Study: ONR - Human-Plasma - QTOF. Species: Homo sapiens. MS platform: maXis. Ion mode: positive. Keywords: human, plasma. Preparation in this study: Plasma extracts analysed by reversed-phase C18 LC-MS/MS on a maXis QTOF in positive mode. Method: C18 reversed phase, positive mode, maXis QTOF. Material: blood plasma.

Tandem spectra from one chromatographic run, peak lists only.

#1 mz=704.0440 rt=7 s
++++, > 50 % at m/z 644.009.
++, 5–20 % at m/z 685.968 645.016 602.023.

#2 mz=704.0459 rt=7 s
++++, > 50 % at m/z 644.010.
++, 5–20 % at m/z 645.010 602.020 582.013.
+, ≤ 5 % at m/z 373.964.

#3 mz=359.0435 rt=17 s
++++, > 50 % at m/z 359.041 301.039 269.047.
+++, 20–50 % at m/z 255.031 204.025 199.991 132.003.
++, 5–20 % at m/z 315.051 302.043 283.029 271.063 270.052 257.048 243.031 226.005 189.059 178.008 175.045 160.038 146.018 144.985 126.974.

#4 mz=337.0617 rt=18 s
++++, > 50 % at m/z 337.062 279.056 204.024.
+++, 20–50 % at m/z 233.051 203.077 178.008 175.045 146.019 132.002.
++, 5–20 % at m/z 317.055 289.063 280.055 261.047 247.063 235.066 231.057 221.087 221.051 217.056 189.060 160.035 138.052.

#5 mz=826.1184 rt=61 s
++++, > 50 % at m/z 622.029.
+++, 20–50 % at m/z 188.071.
++, 5–20 % at m/z 623.033 205.097.
+, ≤ 5 % at m/z 249.059 206.099 189.073 146.060.

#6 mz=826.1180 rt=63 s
++++, > 50 % at m/z 622.028.
+++, 20–50 % at m/z 188.070.
++, 5–20 % at m/z 623.032 205.097 189.073.
+, ≤ 5 % at m/z 249.059 206.100 146.061.

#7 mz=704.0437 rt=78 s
++++, > 50 % at m/z 644.011.
++, 5–20 % at m/z 645.016 602.023 175.035.

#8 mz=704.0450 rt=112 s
++++, > 50 % at m/z 644.012.
++, 5–20 % at m/z 645.014 602.021.
+, ≤ 5 % at m/z 685.981 646.015.

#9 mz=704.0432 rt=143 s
++++, > 50 % at m/z 644.010.
+++, 20–50 % at m/z 645.015.
+, ≤ 5 % at m/z 602.022.

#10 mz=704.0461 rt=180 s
++++, > 50 % at m/z 644.011.
++, 5–20 % at m/z 645.013 602.018 135.003.

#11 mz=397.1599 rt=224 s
++++, > 50 % at m/z 397.161.
++, 5–20 % at m/z 361.182.
+, ≤ 5 % at m/z 362.176 115.958.

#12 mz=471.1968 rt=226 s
++++, > 50 % at m/z 471.196.
++, 5–20 % at m/z 435.220.
+, ≤ 5 % at m/z 436.223 361.183 353.091 260.124 254.096 183.099 156.077 145.051 113.019 108.043 97.027 80.949.
